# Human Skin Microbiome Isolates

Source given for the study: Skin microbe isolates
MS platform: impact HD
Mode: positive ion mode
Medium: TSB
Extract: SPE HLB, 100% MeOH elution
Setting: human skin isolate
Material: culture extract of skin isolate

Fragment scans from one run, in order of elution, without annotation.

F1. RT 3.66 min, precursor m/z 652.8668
116.0415 44
120.0522 20
169.1102 58
197.1078 18
226.1013 23
227.0852 29
245.1025 26
292.1159 18
310.1277 42
342.1707 51
381.2056 58
409.2011 100
410.2045 27
427.2652 20
455.2597 53
472.2871 18
480.2776 21
508.2732 73
509.2770 26
583.3224 75
584.3248 31
607.3434 21

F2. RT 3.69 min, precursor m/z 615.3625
70.0291 33
86.0632 27
116.0414 88
120.0523 49
169.1109 26
183.1279 33
195.0928 32
197.1078 27
211.1249 37
217.1143 33
226.1004 29
227.0846 46
245.1119 43
308.1857 30
342.1709 100
343.1736 22
409.2367 24
427.2634 35
455.2600 72
472.2883 25
583.3220 75
584.3234 34

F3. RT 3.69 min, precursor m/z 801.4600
70.0290 11
169.1107 70
183.1274 35
189.0652 19
197.1080 19
211.1252 39
310.1993 8
338.1239 56
339.1270 8
342.2287 72
343.2311 14
409.2013 61
410.2041 13
437.1967 100
438.1995 23
550.2849 36
551.2896 11
607.3088 14
681.4178 11
681.9221 12
711.3938 9
799.4847 10

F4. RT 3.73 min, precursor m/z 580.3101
70.0293 36
84.0110 18
86.0633 86
118.0571 26
167.0589 21
169.1103 100
183.1278 16
195.0560 26
197.1074 30
213.0678 24
231.1525 50
241.0646 17
338.1248 16
424.2067 36
478.2314 14
500.2823 25

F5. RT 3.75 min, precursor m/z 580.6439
70.0294 54
84.0113 18
86.0635 77
118.0574 31
167.0581 24
169.1107 100
183.1280 17
195.0554 26
197.1085 26
213.0688 24
231.1538 40
263.1262 16
338.1245 22
424.2047 24
478.2299 21
500.2815 20
514.2676 17

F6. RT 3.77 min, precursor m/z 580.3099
70.0293 54
86.0632 68
118.0571 33
120.0518 17
167.0585 22
169.1107 100
183.1279 18
195.0569 23
197.1076 26
213.0692 16
231.1523 58
241.0641 15
263.1228 25
338.1241 24
424.2075 30
433.8730 18
500.2822 17

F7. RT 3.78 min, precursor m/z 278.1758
91.0217 48
105.0391 53
115.0248 13
117.0408 68
129.0422 24
141.0437 11
155.0610 41
178.0556 33
179.0627 39
191.0644 100
192.0704 28
193.0796 17
203.0655 36
204.0730 35
205.0810 57
206.0847 8
217.0825 13
218.0903 72
219.0934 12
233.1145 72
234.1186 10
278.1759 34

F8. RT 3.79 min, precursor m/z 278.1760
91.0216 43
105.0393 52
115.0247 15
117.0408 61
129.0423 20
141.0437 10
155.0608 35
178.0555 30
179.0628 37
191.0646 100
192.0700 24
193.0800 17
203.0651 31
204.0727 32
205.0810 53
206.0844 7
217.0824 13
218.0904 68
219.0944 12
233.1153 63
234.1189 9
278.1764 26

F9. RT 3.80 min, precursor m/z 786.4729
70.0290 19
86.0628 44
183.1273 56
185.1431 12
211.1255 59
231.1528 100
232.1560 13
280.1518 25
308.1483 16
324.2163 30
393.2423 37
421.2380 30
441.3012 59
442.3048 16
478.2605 36
552.3171 18
552.8206 13
566.3173 25
566.8177 20
614.8447 20
615.3458 19
671.3890 15

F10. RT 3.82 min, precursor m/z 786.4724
70.0288 26
86.0631 68
183.1273 62
189.0651 38
211.1257 62
229.1369 22
231.1521 100
263.1231 18
280.1526 29
324.2156 28
360.1810 23
393.2398 43
421.2360 40
441.3024 56
478.2626 39
552.3202 21
566.3157 30
566.8168 21
614.8436 24
615.3495 18
782.8937 30
783.3960 25

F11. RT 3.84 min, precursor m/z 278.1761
91.0215 48
105.0391 54
115.0247 18
117.0409 63
129.0421 20
141.0432 10
155.0610 38
178.0550 30
179.0629 37
191.0640 100
192.0700 26
193.0795 15
203.0655 34
204.0730 30
205.0810 53
206.0844 10
217.0815 12
218.0899 62
219.0933 12
233.1147 62
234.1192 10
278.1758 24

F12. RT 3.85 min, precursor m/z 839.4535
169.1111 31
189.0659 24
197.1074 13
199.0860 12
227.0851 29
263.1265 23
310.1272 17
340.1763 13
360.1800 15
381.2040 36
409.2010 84
410.2014 21
437.1974 12
455.2603 17
480.2774 30
489.2340 29
508.2715 100
509.2770 34
583.3224 50
584.3235 20
607.3448 35
608.3480 14

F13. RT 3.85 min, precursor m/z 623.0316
189.0656 14
269.9224 5
287.9337 5
289.9296 6
311.9350 4
331.9434 11
351.9495 8
393.9636 22
395.9577 4
413.9689 15
415.9659 13
455.9814 20
457.9792 7
475.9894 23
477.9848 35
540.0033 100
541.0074 8
558.0146 29
623.0323 85

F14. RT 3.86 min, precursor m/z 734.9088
70.0287 5
86.0269 8
86.0629 18
120.0521 6
132.0381 7
171.0527 5
183.1275 5
189.0658 100
190.0686 8
211.1246 5
227.0851 6
231.1533 7
263.1240 7
441.2994 5
567.3126 5
573.3388 5
583.3243 5
601.3338 6
644.0131 4
652.4012 5
680.3992 9
681.4004 4

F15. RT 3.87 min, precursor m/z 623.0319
189.0658 15
269.9218 5
287.9341 4
289.9291 8
290.9141 5
329.9468 5
331.9429 14
351.9503 9
353.9450 5
373.9550 5
393.9624 26
395.9588 5
413.9703 16
415.9656 15
455.9824 21
457.9784 6
475.9888 25
477.9843 41
540.0037 100
541.0059 10
558.0154 33
623.0314 86

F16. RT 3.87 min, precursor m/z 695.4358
70.0290 13
86.0632 27
98.0641 11
112.0823 34
120.0518 11
183.1278 24
189.0661 18
211.1241 22
211.1612 100
212.1642 22
231.1527 54
239.1579 50
240.1610 11
296.1835 14
324.2159 11
441.3036 22
475.2788 38
475.7811 24
523.8082 29
524.3086 19
580.3514 30
580.8531 21

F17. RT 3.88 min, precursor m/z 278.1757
91.0216 45
105.0391 45
117.0406 73
129.0432 17
155.0612 30
178.0559 21
179.0623 38
190.0567 8
191.0644 100
192.0702 24
193.0791 16
203.0659 33
204.0733 21
205.0806 51
206.0823 8
207.0968 7
217.0852 12
218.0893 35
219.0922 9
231.1029 9
233.1157 64
278.1757 17

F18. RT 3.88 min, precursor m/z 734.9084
70.0289 11
86.0631 44
132.0384 12
172.0733 18
183.1273 22
189.0658 100
190.0689 10
200.0716 18
211.1243 29
231.1521 54
313.1628 26
324.2162 9
370.1879 20
398.7366 8
441.3008 17
461.2628 16
512.2833 14
560.8055 12
561.3113 9
644.0095 9
680.4015 9
722.4232 8

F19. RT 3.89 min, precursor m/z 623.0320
189.0659 9
269.9217 5
287.9341 4
289.9294 8
290.9137 5
291.9258 5
331.9426 14
351.9501 11
353.9461 6
373.9543 5
393.9628 24
395.9588 5
413.9706 15
415.9655 14
455.9821 22
457.9786 8
475.9892 24
477.9843 41
540.0034 100
541.0061 10
558.0148 34
623.0319 80

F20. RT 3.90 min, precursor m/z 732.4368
70.0293 12
86.0270 9
86.0629 36
120.0519 11
132.0391 15
155.0573 7
171.0537 8
172.0741 10
183.1285 17
189.0659 100
200.0714 15
211.1243 19
231.1530 39
263.1261 7
313.1628 19
370.1893 18
441.3023 16
461.2640 12
488.2461 7
560.8096 9
573.3420 8
680.3962 8

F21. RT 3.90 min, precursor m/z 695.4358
70.0288 19
86.0628 38
98.0648 10
112.0825 30
120.0515 17
171.0548 10
183.1284 22
189.0662 35
211.1248 27
211.1618 100
212.1659 14
231.1528 39
239.1590 41
441.2990 13
473.2696 16
475.2797 41
475.7834 24
476.2831 14
523.8086 25
524.3090 14
580.3517 24
580.8510 15

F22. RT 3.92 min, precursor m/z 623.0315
189.0660 6
269.9222 6
289.9291 7
290.9136 5
291.9254 4
329.9485 5
331.9424 13
351.9503 11
353.9462 4
373.9547 4
393.9627 25
395.9572 5
413.9700 16
415.9656 15
455.9815 21
457.9772 6
475.9887 21
477.9849 37
540.0036 100
541.0066 9
558.0152 33
623.0320 81

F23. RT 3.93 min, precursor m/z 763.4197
70.0290 9
86.0265 10
86.0637 17
120.0519 13
129.0740 6
143.0912 6
155.0564 10
169.1093 6
171.0527 12
183.1268 9
188.0820 6
189.0657 100
190.0694 12
199.0871 6
227.0835 8
229.1369 14
231.1547 5
244.1137 6
263.1232 7
360.1841 11
573.3370 6
737.4221 8

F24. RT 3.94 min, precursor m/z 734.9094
70.0296 8
86.0278 8
86.0628 15
120.0518 13
127.0592 8
129.0751 10
132.0390 7
155.0578 7
171.0521 8
189.0655 100
190.0689 12
199.0886 7
211.1253 8
229.1361 8
231.1526 8
244.1136 7
263.1230 9
567.3127 7
622.0287 11
644.0118 19
680.3986 7
718.3651 8

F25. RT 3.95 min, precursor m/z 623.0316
189.0659 20
269.9221 5
287.9334 4
289.9284 7
290.9136 5
291.9250 5
329.9470 5
331.9433 13
351.9500 9
353.9458 5
391.9659 4
393.9631 22
413.9695 15
415.9651 14
455.9821 19
457.9780 7
475.9884 23
477.9843 36
540.0035 100
541.0068 9
558.0146 32
623.0307 76

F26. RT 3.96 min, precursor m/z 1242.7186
189.0663 10
318.1304 9
341.2084 10
342.2111 7
426.2981 7
431.2213 12
454.2982 12
488.2451 19
573.3354 23
601.3342 50
602.3336 16
771.4422 14
772.4372 8
789.4178 66
790.4230 25
884.5257 21
941.5596 7
1026.6422 9
1054.6357 42
1055.6370 26
1056.6360 9
1242.7188 100

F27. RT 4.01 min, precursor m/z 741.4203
70.0290 6
86.0276 5
86.0640 8
120.0530 8
129.0759 6
155.0574 7
171.0540 5
183.1274 11
189.0673 7
211.1247 11
227.1003 10
231.1532 6
255.0972 54
256.1009 7
283.0937 100
284.0968 18
380.1515 79
381.1559 23
441.2990 8
465.2451 10
493.2411 23
494.2422 9

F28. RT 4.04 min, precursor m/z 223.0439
73.0117 7
98.9452 9
110.0392 8
130.9729 16
148.9840 7
150.9998 5
162.9456 4
166.9994 5
169.0117 10
190.9809 65
191.9803 9
192.9742 4
196.9543 13
197.9592 5
207.0134 60
208.0140 6
208.9930 100
209.9921 12
210.9911 12

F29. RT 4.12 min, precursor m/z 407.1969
70.0296 4
84.0101 3
84.0458 7
105.0415 5
110.0409 8
112.0527 3
120.0519 9
129.0754 7
130.9723 5
136.0517 3
148.9848 3
160.9924 3
197.1116 10
211.1269 6
263.0653 9
281.0809 5
309.0741 3
351.1311 13
352.1338 6
405.2137 6
405.2521 6
407.1973 100

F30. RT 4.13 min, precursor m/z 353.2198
98.0289 30
110.0428 27
119.0574 41
120.0542 22
124.0483 22
130.9756 34
136.0496 43
148.9878 40
157.0775 28
159.0921 21
165.1151 17
175.0708 18
183.0550 54
185.1091 55
197.1034 22
203.0871 18
223.0300 28
270.1674 26
310.2626 18
333.1940 21
351.2012 52
353.2204 100
